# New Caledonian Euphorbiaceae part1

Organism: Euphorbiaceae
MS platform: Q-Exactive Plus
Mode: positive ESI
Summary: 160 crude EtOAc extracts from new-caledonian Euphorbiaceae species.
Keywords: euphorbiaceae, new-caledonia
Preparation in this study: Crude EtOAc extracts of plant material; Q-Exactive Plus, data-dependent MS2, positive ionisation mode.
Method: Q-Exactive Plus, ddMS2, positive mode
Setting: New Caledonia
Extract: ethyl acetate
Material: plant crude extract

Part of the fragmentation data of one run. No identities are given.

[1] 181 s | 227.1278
15-100%: 163.111; 135.117; 145.101; 95.086; 107.086; 93.070; 83.086; 227.125; 81.070; 121.101; 119.086; 79.055; 55.055
0-15%: 67.055

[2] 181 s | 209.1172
15-100%: 95.086; 93.070; 135.117; 107.086; 145.101; 79.055; 163.111; 81.070; 67.055; 83.086; 55.055; 69.070; 121.101; 107.049

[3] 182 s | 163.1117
15-100%: 163.111; 145.101; 93.070; 107.086; 135.117; 79.055; 117.070; 84.960; 119.086; 105.070; 121.065; 81.070; 55.019; 107.049

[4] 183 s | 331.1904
15-100%: 331.190
0-15%: 313.179; 271.169; 177.055; 289.179; 161.096; 253.159; 231.101; 211.111; 187.111; 201.090; 267.173; 173.096; 213.127

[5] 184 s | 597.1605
15-100%: 207.029; 177.054; 249.039; 179.034; 147.044; 149.059; 178.062; 163.039; 153.055; 193.050; 219.029
0-15%: 167.070; 179.070; 165.054

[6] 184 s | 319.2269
15-100%: 95.086; 319.226; 97.065; 205.158; 187.148; 111.081; 133.101; 165.090; 121.101; 107.086; 179.106; 147.117; 145.101; 135.117

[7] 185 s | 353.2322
15-100%: 135.116; 107.086; 119.085; 159.117; 95.086; 121.101; 147.117; 109.102; 105.070; 133.101; 81.070; 87.044; 93.070; 145.101

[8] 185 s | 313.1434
15-100%: 269.153; 313.143
0-15%: 155.085; 270.157; 254.130; 171.080; 57.070; 185.095; 71.086; 181.101; 227.142

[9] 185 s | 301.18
15-100%: 301.179; 161.096; 283.169
0-15%: 169.101; 271.169; 171.080; 157.101; 177.054; 119.086; 187.112; 145.101; 185.132; 95.086; 159.117

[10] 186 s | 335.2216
15-100%: 183.101; 165.091; 335.221; 317.210
0-15%: 135.117; 95.086; 299.200; 107.086; 119.086; 137.096; 109.101; 281.189; 93.070; 121.101

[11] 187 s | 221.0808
15-100%: 221.080; 206.057
0-15%: 163.039; 203.070; 206.022; 64.027; 177.055; 207.061; 135.045; 177.092; 161.133; 165.055; 133.102; 193.087

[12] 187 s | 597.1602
15-100%: 207.028; 177.054; 249.039; 179.033; 147.044; 178.062; 165.055; 153.054; 167.070; 163.039; 149.060; 193.049; 181.049; 219.028

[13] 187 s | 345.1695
15-100%: 151.075; 165.091; 189.091; 241.122; 163.075; 150.067; 137.060; 267.138; 157.064; 161.059; 269.116; 267.102
0-15%: 299.127; 129.070

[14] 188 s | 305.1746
15-100%: 137.060; 177.091; 245.117; 203.107; 121.101; 263.127; 93.070
0-15%: 81.070; 107.086; 217.121; 217.086; 189.091; 109.101; 123.080

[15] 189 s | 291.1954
15-100%: 291.194; 135.080; 149.096; 81.070; 107.086; 119.086; 121.065; 145.101; 105.070; 159.116; 273.185; 93.070; 121.101; 131.085

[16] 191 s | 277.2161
15-100%: 187.148; 95.086; 133.101; 111.080; 241.194; 121.101; 119.085; 259.205; 109.101; 107.086; 135.117; 123.080; 145.101; 171.116

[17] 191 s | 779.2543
15-100%: 178.062; 153.054; 177.054; 147.044; 168.078; 301.070; 179.070; 189.055; 271.059; 196.073; 203.070; 165.054; 161.059; 191.070

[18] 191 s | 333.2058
15-100%: 315.195; 149.060
0-15%: 316.199; 333.204; 163.075; 201.127; 273.184; 97.065; 201.091; 229.122; 133.101; 297.184; 255.175; 241.122

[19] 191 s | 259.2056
15-100%: 187.148; 241.195; 259.205; 119.086; 185.132; 95.086; 109.101; 145.101; 171.117; 199.148; 121.101; 133.101; 107.086; 105.070

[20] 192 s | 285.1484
15-100%: 285.148; 239.143; 267.137
0-15%: 211.148; 171.080; 197.095; 145.101; 257.153; 213.164; 171.116; 173.096; 95.086; 155.086; 169.101

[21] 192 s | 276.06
15-100%: 260.031; 276.058; 261.035
0-15%: 187.148; 215.033; 119.085; 133.101; 64.051; 95.086

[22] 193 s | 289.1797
15-100%: 289.179
0-15%: 185.096; 161.096; 135.044; 271.169; 121.101; 175.074; 135.080; 173.096; 195.092; 159.081; 109.101; 253.159; 95.086

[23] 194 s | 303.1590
15-100%: 303.159; 173.096; 261.148; 215.107; 257.153; 215.142; 159.080; 151.039; 243.138; 114.091; 201.090; 285.148; 131.085; 107.086

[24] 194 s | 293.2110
15-100%: 81.070; 95.086; 123.080; 119.086; 93.070; 121.101; 107.086; 137.095; 229.158; 133.101; 147.117; 105.070; 275.200; 109.102

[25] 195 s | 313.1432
15-100%: 313.143; 171.080; 239.142; 269.153; 215.070
0-15%: 241.158; 197.133; 240.146; 99.080; 221.132; 95.086; 211.147; 57.070; 285.148

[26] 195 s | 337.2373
15-100%: 319.226; 95.086; 135.080; 121.101; 107.086; 81.070; 111.081; 109.102; 147.116; 119.085; 163.112; 149.096; 137.096; 283.205

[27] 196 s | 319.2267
15-100%: 319.226; 95.086; 97.065; 111.080; 205.158; 187.148; 121.101; 133.101; 107.086; 300.203; 119.086; 145.101; 179.106; 301.214

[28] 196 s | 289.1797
15-100%: 289.179; 135.044
0-15%: 185.096; 169.101; 181.101; 121.101; 161.096; 271.170; 195.092; 81.070; 119.085; 111.080; 145.101; 171.116

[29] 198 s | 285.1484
15-100%: 171.080; 285.148; 239.143
0-15%: 172.084; 99.080; 199.112; 197.096; 197.132; 81.070; 211.147; 267.210; 215.071; 169.101; 185.096

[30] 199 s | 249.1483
15-100%: 69.034; 249.147; 231.137; 147.080; 119.086; 107.086
0-15%: 185.132; 213.127; 203.142; 95.086; 93.070; 81.070; 161.132; 135.080

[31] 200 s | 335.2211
15-100%: 317.210; 179.106; 335.220; 81.070; 107.086; 119.086; 95.086; 133.101; 93.070; 165.091; 121.101; 257.190; 149.096; 135.080

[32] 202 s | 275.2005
15-100%: 133.101; 275.200; 105.070; 147.117; 119.086; 81.070; 91.055; 107.086; 93.070; 95.086; 145.101; 67.055; 121.101; 131.085

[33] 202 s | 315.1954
15-100%: 297.184; 315.195; 173.096; 169.101; 211.111; 159.080; 213.127; 185.096; 147.080; 157.101; 123.080; 195.117; 183.117; 269.189

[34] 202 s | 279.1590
15-100%: 201.127; 229.122; 175.112; 149.023; 173.096; 109.065; 183.116; 211.111; 159.116; 85.029; 173.133; 135.080; 133.101; 81.070

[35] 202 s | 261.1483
15-100%: 201.127; 175.112; 173.096; 109.065; 117.070; 183.117; 229.122; 211.112; 91.055; 121.065; 159.117; 173.132; 135.080; 187.112

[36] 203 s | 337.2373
15-100%: 121.101; 95.086; 109.101; 107.086; 147.116; 167.107; 201.164; 81.070; 123.117; 133.101; 64.892; 191.179; 135.117; 125.096

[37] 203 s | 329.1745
15-100%: 329.174; 311.164
0-15%: 287.164; 161.096; 227.107; 269.154; 283.132; 312.168; 243.101; 171.117; 231.101; 177.055; 119.086; 95.086

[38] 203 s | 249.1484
15-100%: 69.034; 249.148; 231.138; 135.080; 107.086; 119.086; 147.080; 213.127
0-15%: 185.132; 145.101; 81.070; 161.132; 203.143; 93.070

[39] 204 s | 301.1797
15-100%: 301.180; 271.169
0-15%: 157.101; 272.172; 161.096; 283.169; 155.085; 185.096; 183.116

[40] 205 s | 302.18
15-100%: 271.169; 302.183; 272.172; 161.096
0-15%: 157.101; 283.169; 162.099; 155.085; 149.096; 185.096; 145.101; 158.104; 225.163; 183.116

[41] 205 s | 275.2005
15-100%: 275.200; 133.101; 119.086; 105.070; 147.117; 81.070; 95.086; 91.055; 107.086; 145.101; 93.070; 159.117; 67.055; 69.070

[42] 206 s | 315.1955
15-100%: 297.184; 315.195; 105.070; 185.096; 157.101; 211.111; 173.096; 123.080; 213.127; 95.086; 199.112; 183.117; 145.101; 269.189

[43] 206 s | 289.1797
15-100%: 289.179; 185.096
0-15%: 135.044; 121.102; 95.086; 253.158; 187.111; 161.096; 107.086; 81.070; 109.102; 161.060; 215.107; 93.070

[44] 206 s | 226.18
15-100%: 180.174; 83.086; 81.070; 95.086; 163.148; 97.101; 107.086; 121.101; 226.180; 69.070; 93.070; 55.055; 67.055; 57.070

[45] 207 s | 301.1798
15-100%: 301.179; 271.169
0-15%: 161.096; 255.137; 157.101; 187.075; 272.172; 283.169; 145.101; 95.086; 107.086; 213.127; 185.095; 185.132

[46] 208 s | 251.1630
15-100%: 187.148; 251.163; 177.164; 119.085; 233.153; 205.159; 95.086; 99.081; 145.101; 121.101
0-15%: 107.086; 81.070; 133.101; 109.065

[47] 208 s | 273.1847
15-100%: 273.184
0-15%: 157.101; 255.174; 147.080; 95.086; 159.116; 185.096; 199.148; 161.096; 158.109; 121.065; 171.080; 121.101; 199.111

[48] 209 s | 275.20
15-100%: 275.199; 147.117; 133.101; 119.086; 105.070; 81.070; 95.086; 91.055; 64.077; 201.091; 107.086; 121.101; 93.070; 145.101

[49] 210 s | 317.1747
15-100%: 201.091; 173.096; 243.138; 215.106; 159.080; 187.075; 225.127; 201.127
0-15%: 215.142; 189.091; 187.111; 197.132; 243.102; 161.096

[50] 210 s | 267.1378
15-100%: 225.127; 267.138
0-15%: 226.130; 210.104; 239.143; 207.116; 209.096; 197.132

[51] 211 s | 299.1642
15-100%: 225.127; 299.164
0-15%: 226.130; 239.142; 267.137; 197.132; 173.096; 210.103; 183.117; 255.173; 209.095; 207.117; 211.111; 197.095

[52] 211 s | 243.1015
15-100%: 201.091; 215.106; 173.096; 243.101
0-15%: 159.080; 202.094; 201.127; 187.112; 216.110; 183.117; 145.101; 215.142; 197.132; 155.085

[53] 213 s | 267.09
15-100%: 237.039; 267.086; 225.127; 252.062; 219.029; 206.057; 223.060
0-15%: 221.044; 188.047; 64.074; 238.042; 205.050; 191.033; 226.131

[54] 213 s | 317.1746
15-100%: 201.091; 173.096; 243.137; 159.080; 215.106; 225.127; 95.086; 161.096; 187.075; 201.127; 119.085; 317.173; 217.122; 187.112

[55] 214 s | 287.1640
15-100%: 223.148; 287.164; 155.085; 181.101; 209.132; 171.080; 239.143; 193.101; 251.143; 223.114; 209.096; 207.116; 185.096; 227.107

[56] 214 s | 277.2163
15-100%: 93.070; 81.070; 107.086; 67.055; 277.216; 95.086; 79.055; 135.117; 121.101; 111.081; 133.101; 69.070; 149.132; 71.086

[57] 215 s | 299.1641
15-100%: 299.164; 255.174
0-15%: 185.096; 256.177; 157.101; 253.158; 171.116; 213.128; 131.086; 225.163; 227.179; 271.169; 95.086; 199.112

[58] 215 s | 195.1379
15-100%: 81.070; 135.117; 93.070; 67.055; 133.101; 95.086; 91.055; 107.086; 149.132; 159.117; 79.055; 195.138; 69.070; 177.127

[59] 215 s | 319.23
15-100%: 85.065; 95.086; 147.117; 319.227; 157.101; 107.086; 83.086; 145.101; 133.101; 159.117; 121.101; 97.065; 81.070; 199.112

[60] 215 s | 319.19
15-100%: 95.086; 85.065; 133.101; 145.101; 121.101; 157.101; 119.086; 159.117; 147.117; 109.101; 81.070; 107.086; 93.070; 83.086

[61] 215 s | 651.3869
15-100%: 321.146; 353.229
0-15%: 322.149; 354.232

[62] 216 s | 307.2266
15-100%: 123.080; 137.096; 307.226; 121.101; 107.086; 147.117
0-15%: 123.117; 95.086; 135.117; 55.935; 111.081; 81.070; 119.086; 109.102

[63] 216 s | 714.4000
15-100%: 267.068; 245.047; 349.146; 285.078; 367.156
0-15%: 266.059; 257.083; 271.063; 284.070; 268.072; 275.057; 227.036; 273.041; 350.149

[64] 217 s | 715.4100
15-100%: 267.067; 245.047; 349.145; 285.078; 367.156
0-15%: 268.070; 350.150; 368.159; 257.084; 246.050; 275.057; 229.052; 227.036; 266.057

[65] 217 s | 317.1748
15-100%: 201.091; 243.137; 173.096; 215.107; 159.080; 225.127; 215.142; 187.111; 317.174; 187.075; 189.091; 119.086; 197.133; 201.127

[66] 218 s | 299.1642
15-100%: 299.164; 255.174
0-15%: 185.096; 256.178; 225.164; 157.101; 253.158; 225.128; 199.111; 171.117; 95.086; 213.126; 171.080; 131.085

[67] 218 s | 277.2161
15-100%: 93.070; 277.216; 81.070; 107.086; 79.055; 67.055; 135.117; 121.101; 95.086; 109.101; 119.086; 133.101; 69.070; 147.117

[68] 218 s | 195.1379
15-100%: 81.070; 93.070; 135.117; 67.055; 133.101; 95.086; 107.086; 91.055; 79.055; 149.132; 159.117; 195.138; 177.127; 69.070

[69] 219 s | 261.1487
15-100%: 201.127; 173.096; 175.112; 229.122; 183.117; 211.112; 135.080; 109.065; 117.070; 173.132; 159.117; 159.080; 91.055; 121.065

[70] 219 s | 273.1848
15-100%: 273.185
0-15%: 255.174; 131.086; 157.101; 171.117; 145.101; 119.086; 95.086; 161.096; 143.086; 256.177; 227.179; 105.070; 133.101

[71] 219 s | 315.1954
15-100%: 297.184; 171.117; 209.132; 251.179; 211.148; 185.132; 213.127; 183.117; 95.086; 279.174; 107.086; 197.132; 269.190; 199.111

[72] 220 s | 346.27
15-100%: 81.070; 121.101; 149.132; 109.101; 95.086; 114.091; 93.070; 163.148; 107.086; 123.117; 135.117; 161.132; 269.226; 229.074

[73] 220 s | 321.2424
15-100%: 321.242; 107.086; 83.050; 95.086; 109.101; 121.101; 81.070; 147.117; 135.117; 119.086; 161.132; 93.070; 133.101; 151.112

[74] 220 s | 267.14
15-100%: 239.143; 267.137; 245.047; 252.114
0-15%: 240.146; 225.127; 243.031; 237.091; 227.036; 197.096; 211.111; 253.117; 95.086; 81.070

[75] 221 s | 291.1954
15-100%: 119.086; 135.080; 95.086; 161.096; 133.101; 273.184; 107.086; 145.101; 81.070; 149.096; 93.070; 291.196; 67.055; 121.101

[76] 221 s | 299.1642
15-100%: 299.164; 255.174
0-15%: 185.096; 157.101; 253.158; 225.164; 171.117; 95.086; 213.127; 119.086; 256.177; 199.111; 131.085; 145.101

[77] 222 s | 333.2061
15-100%: 149.060; 257.189; 107.086; 159.117; 119.086; 95.086; 109.101; 121.101; 133.101; 157.101; 185.132; 171.117; 145.101; 161.132

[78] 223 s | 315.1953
15-100%: 199.111; 279.174; 225.127; 315.195; 241.158; 297.185; 253.159; 237.127; 209.132; 239.143; 195.117; 213.127; 264.152; 237.164

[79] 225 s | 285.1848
15-100%: 285.185; 267.174; 121.065
0-15%: 159.117; 213.127; 145.101; 95.086; 171.080; 119.086; 225.127; 268.178; 227.179; 239.143; 133.101

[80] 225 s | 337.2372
15-100%: 135.080; 95.086; 107.086; 121.101; 109.101; 147.117; 151.112; 139.112; 81.070; 161.133; 135.117; 149.096; 133.101; 119.086

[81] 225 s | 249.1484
15-100%: 111.081; 249.148; 185.132; 231.138; 177.127; 203.143; 131.085; 177.091; 213.127; 123.080; 97.065
0-15%: 157.101; 159.117; 119.086

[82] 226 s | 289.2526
15-100%: 163.148; 95.086; 149.132; 81.070; 109.101; 123.117; 107.086; 121.101; 135.117; 93.070; 175.148; 289.252; 271.242
0-15%: 147.117

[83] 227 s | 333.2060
15-100%: 119.086; 149.096; 107.086; 121.101; 165.091; 161.096; 135.080; 255.174; 133.101; 105.070; 93.070; 333.203; 145.101; 269.190

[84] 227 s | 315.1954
15-100%: 315.195; 149.096; 119.086; 161.096; 297.185; 255.174; 269.190; 121.101; 107.086; 237.163; 145.101; 157.101; 135.080; 133.101

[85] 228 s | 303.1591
15-100%: 257.153; 215.143; 303.159; 129.070; 261.148; 217.158; 197.132; 239.143
0-15%: 229.158; 119.086; 258.157; 199.148; 243.138; 163.075

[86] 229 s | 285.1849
15-100%: 285.185; 121.065
0-15%: 267.174; 213.127; 171.080; 225.127; 211.112; 159.117; 119.086; 107.086; 145.101; 95.086; 173.096; 159.081

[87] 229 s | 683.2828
15-100%: 353.136
0-15%: 325.141; 354.139

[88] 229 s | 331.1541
15-100%: 157.065; 143.086; 119.086; 171.080; 299.164; 147.080; 145.065; 95.086; 163.075; 105.070; 137.059; 107.086; 157.101; 169.101

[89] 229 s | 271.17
15-100%: 271.169; 109.101
0-15%: 157.065; 95.086; 163.148; 175.148; 149.132; 81.070; 161.132; 107.086; 121.101; 215.179; 201.164; 147.117

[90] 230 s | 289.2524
15-100%: 163.148; 95.086; 149.132; 81.070; 109.101; 123.117; 107.086; 121.101; 93.070; 175.148; 289.252; 147.117; 135.117; 161.132

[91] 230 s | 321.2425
15-100%: 267.211; 213.164; 147.117; 133.101; 211.148; 159.117; 131.086; 197.132; 215.179; 145.101; 225.163; 95.086; 107.086; 157.101
